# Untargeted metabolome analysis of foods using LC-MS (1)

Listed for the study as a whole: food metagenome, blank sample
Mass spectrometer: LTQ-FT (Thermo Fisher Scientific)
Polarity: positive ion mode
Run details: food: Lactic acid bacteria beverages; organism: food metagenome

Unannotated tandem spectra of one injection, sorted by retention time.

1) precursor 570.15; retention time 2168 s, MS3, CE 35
{"ions": {"217.1887": 0.05,"286.4602": 0.04,"325.4454": 0.04,"331.2723": 0.12,"332.2479": 0.04,"422.3739": 0.07,"442.0060": 0.03,"443.1290": 0.06,"447.9554": 0.08,"456.5414": 0.08,"460.0803": 0.07,"461.2335": 0.04,"464.8992": 0.18,"496.7825": 0.10,"504.6817": 0.05,"505.6345": 0.04,"513.3566": 0.35,"513.9858": 0.06,"535.3362": 0.37,"536.4284": 0.04,"547.1628": 0.13,"548.3384": 0.06,"549.2595": 0.03,"551.9574": 0.13,"552.5655": 0.11,"553.3034": 0.04,"555.4876": 0.03,"561.2072": 1.00,"562.1619": 0.04}}

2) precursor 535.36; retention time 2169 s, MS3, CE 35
{"ions": {"211.0340": 0.09,"212.2022": 0.15,"266.1849": 0.03,"307.2797": 0.06,"324.2627": 0.17,"325.3619": 0.05,"394.1579": 0.07,"405.0910": 0.11,"422.2902": 0.44,"507.3827": 0.56,"518.3088": 1.00}}

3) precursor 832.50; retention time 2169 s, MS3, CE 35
{"ions": {"267.6093": 0.04,"295.6002": 0.07,"331.0946": 0.06,"350.5098": 0.06,"351.3268": 0.06,"394.7202": 0.07,"417.4753": 0.05,"440.4073": 0.07,"448.3622": 0.05,"466.2674": 0.14,"475.0323": 0.04,"484.3201": 0.12,"535.4032": 0.15,"563.2324": 0.04,"565.6193": 0.04,"569.1229": 0.06,"571.4673": 0.04,"581.5771": 0.31,"598.3294": 0.16,"604.2840": 0.26,"605.2484": 0.12,"622.4067": 0.21,"648.9663": 0.05,"649.7668": 0.08,"650.4789": 0.12,"667.3232": 0.28,"668.4244": 0.37,"685.5479": 0.08,"703.4083": 0.15,"727.9984": 0.04,"769.6306": 0.04,"779.2537": 0.07,"796.4200": 0.10,"797.4014": 0.50,"814.4220": 1.00,"815.5269": 0.56}}

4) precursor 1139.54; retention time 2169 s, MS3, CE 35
{"ions": {"325.1736": 0.09,"393.2281": 0.10,"548.3080": 0.09,"604.0063": 0.06,"605.1600": 0.09,"616.0313": 0.06,"646.2726": 0.11,"659.1106": 0.07,"672.1963": 0.14,"679.5028": 0.10,"695.2571": 0.15,"696.6207": 0.07,"699.6254": 0.08,"700.4125": 0.10,"717.5557": 0.08,"718.5767": 0.12,"779.5864": 0.10,"797.3438": 0.14,"814.4875": 0.47,"815.5319": 1.00,"832.5569": 0.11,"847.7682": 0.12,"893.9626": 0.14,"928.6056": 0.47,"929.6033": 0.10,"964.6924": 0.08,"975.5016": 0.13,"991.4600": 0.06,"1010.6040": 0.14,"1025.8850": 0.22,"1030.7432": 0.20,"1103.9932": 0.14,"1110.6162": 0.06,"1120.6895": 0.62,"1121.6250": 0.81,"1122.3864": 0.25}}

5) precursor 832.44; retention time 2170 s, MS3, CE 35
{"ions": {"331.1912": 0.07,"337.0095": 0.07,"351.1500": 0.07,"369.2506": 0.11,"388.1647": 0.13,"422.4871": 0.09,"448.3162": 0.06,"458.3127": 0.20,"466.4409": 0.16,"475.1696": 0.17,"484.1624": 0.22,"501.4415": 0.06,"517.5371": 0.07,"518.2661": 0.07,"535.3919": 0.07,"546.0443": 0.07,"580.7014": 0.10,"581.4449": 0.19,"587.3581": 0.08,"598.5609": 0.30,"604.2067": 0.22,"605.4102": 0.24,"622.3086": 0.42,"640.4354": 0.14,"649.6731": 0.19,"650.4471": 0.10,"667.4981": 0.73,"668.5033": 0.36,"685.3892": 0.16,"735.4142": 0.08,"745.3113": 0.21,"778.5375": 0.09,"796.6519": 0.26,"797.5654": 0.13,"814.5130": 1.00,"815.4506": 0.89}}

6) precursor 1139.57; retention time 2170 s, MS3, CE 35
{"ions": {"441.4242": 0.08,"443.2912": 0.09,"462.3882": 0.08,"512.0498": 0.08,"535.4993": 0.18,"568.5418": 0.09,"592.0809": 0.08,"593.7584": 0.08,"605.3708": 0.44,"695.6428": 0.09,"728.4618": 0.19,"750.1749": 0.08,"790.5500": 0.15,"796.5416": 0.08,"797.5021": 0.12,"810.1531": 0.12,"814.2780": 0.21,"815.5719": 1.00,"832.5598": 0.29,"833.2489": 0.09,"854.2217": 0.08,"911.3457": 0.24,"912.5247": 0.21,"923.5472": 0.14,"928.6042": 0.23,"929.4445": 0.47,"974.8401": 0.11,"1010.5718": 0.11,"1026.5905": 0.26,"1093.2578": 0.11,"1094.3568": 0.11,"1109.6454": 0.08,"1111.0691": 0.19,"1120.4937": 0.12,"1121.6122": 0.77,"1122.6959": 0.44}}

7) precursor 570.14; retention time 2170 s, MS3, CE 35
{"ions": {"212.1334": 0.10,"217.1219": 0.04,"287.3631": 0.03,"331.2471": 0.19,"332.3184": 0.08,"423.5086": 0.03,"426.8242": 0.04,"442.2264": 0.07,"443.3480": 0.06,"456.1421": 0.15,"460.3270": 0.04,"464.8976": 0.06,"474.5851": 0.03,"487.8080": 0.06,"495.9088": 0.06,"496.7080": 0.13,"504.6891": 0.06,"505.4593": 0.09,"507.4605": 0.04,"512.1781": 0.04,"513.4843": 0.30,"535.4172": 0.65,"536.5082": 0.04,"546.3427": 0.04,"547.1677": 0.17,"547.9499": 0.06,"548.6745": 0.05,"552.0582": 0.14,"553.0554": 0.17,"555.1138": 0.04,"561.0749": 1.00,"561.8973": 0.31}}

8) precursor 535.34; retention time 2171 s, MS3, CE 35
{"ions": {"211.1273": 0.26,"279.3892": 0.03,"324.3177": 0.14,"325.1055": 0.21,"405.1479": 0.15,"420.0499": 0.08,"422.1620": 0.60,"438.2803": 0.08,"449.2253": 0.15,"490.4377": 0.07,"507.4456": 1.00,"518.3223": 0.93}}

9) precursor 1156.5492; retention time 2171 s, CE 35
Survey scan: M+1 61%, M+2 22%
{"ions": {"462.4034": 0.04,"484.4116": 0.06,"535.3111": 0.15,"581.4905": 0.04,"592.3733": 0.07,"598.3196": 0.07,"604.3767": 0.05,"605.2245": 0.05,"622.1979": 0.07,"661.4067": 0.04,"667.5555": 0.04,"677.4108": 0.04,"685.3823": 0.04,"695.5140": 0.04,"712.4633": 0.04,"764.4324": 0.04,"790.5298": 0.12,"808.5030": 0.15,"814.4723": 0.13,"815.5018": 0.06,"832.4388": 1.00,"905.4269": 0.06,"922.5428": 0.20,"928.5437": 0.09,"929.5389": 0.13,"946.4415": 0.48,"991.4941": 0.10,"992.4655": 0.08,"1009.4856": 0.14,"1043.4730": 0.22,"1103.6082": 0.05,"1120.6755": 0.10,"1121.6152": 0.11,"1122.4988": 0.04,"1138.5762": 0.52,"1139.6497": 0.49}}

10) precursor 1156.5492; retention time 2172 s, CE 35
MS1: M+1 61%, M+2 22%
{"ions": {"507.3727": 0.05,"535.4427": 0.19,"592.4080": 0.05,"598.4304": 0.06,"605.2894": 0.05,"622.2308": 0.07,"677.2250": 0.05,"695.4807": 0.06,"735.5123": 0.05,"790.4129": 0.06,"791.4523": 0.04,"808.4545": 0.15,"809.5071": 0.06,"814.4253": 0.11,"815.4505": 0.07,"832.4138": 1.00,"833.4362": 0.30,"905.5160": 0.07,"922.5038": 0.19,"923.5513": 0.06,"929.3632": 0.12,"946.4636": 0.42,"947.4899": 0.14,"974.4310": 0.06,"991.4546": 0.08,"992.5454": 0.09,"1009.4543": 0.15,"1010.4474": 0.07,"1043.5134": 0.17,"1044.4878": 0.11,"1120.5657": 0.06,"1121.5525": 0.12,"1122.5217": 0.06,"1138.5201": 0.37,"1139.5620": 0.65,"1140.5685": 0.27}}

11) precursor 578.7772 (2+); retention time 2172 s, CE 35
{"ions": {"478.2153": 0.14,"505.6093": 0.04,"535.3414": 0.22,"536.3956": 0.06,"561.1721": 0.11,"562.0362": 0.06,"565.4263": 0.03,"570.1510": 1.00,"571.0184": 0.14,"605.3270": 0.05,"622.3071": 0.21,"623.2795": 0.06,"679.4654": 0.18,"680.4766": 0.05,"808.4207": 0.04,"832.4626": 0.05,"922.4882": 0.04,"1009.4775": 0.10,"1010.4875": 0.06}}

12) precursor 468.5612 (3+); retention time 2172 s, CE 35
{"ions": {"217.0692": 0.06,"245.0055": 0.21,"358.1611": 0.08,"414.0220": 0.03,"432.8883": 0.04,"434.7844": 0.04,"440.7982": 0.34,"442.0490": 0.03,"444.6475": 0.07,"450.8508": 0.68,"456.7935": 1.00,"459.2047": 0.07,"459.8224": 0.09,"497.0090": 0.10,"505.9000": 0.08,"515.0508": 0.26,"523.8958": 0.11,"524.5813": 0.03,"538.6061": 0.17,"553.6021": 0.30,"562.6503": 0.29,"571.5362": 0.80,"580.5755": 0.56}}
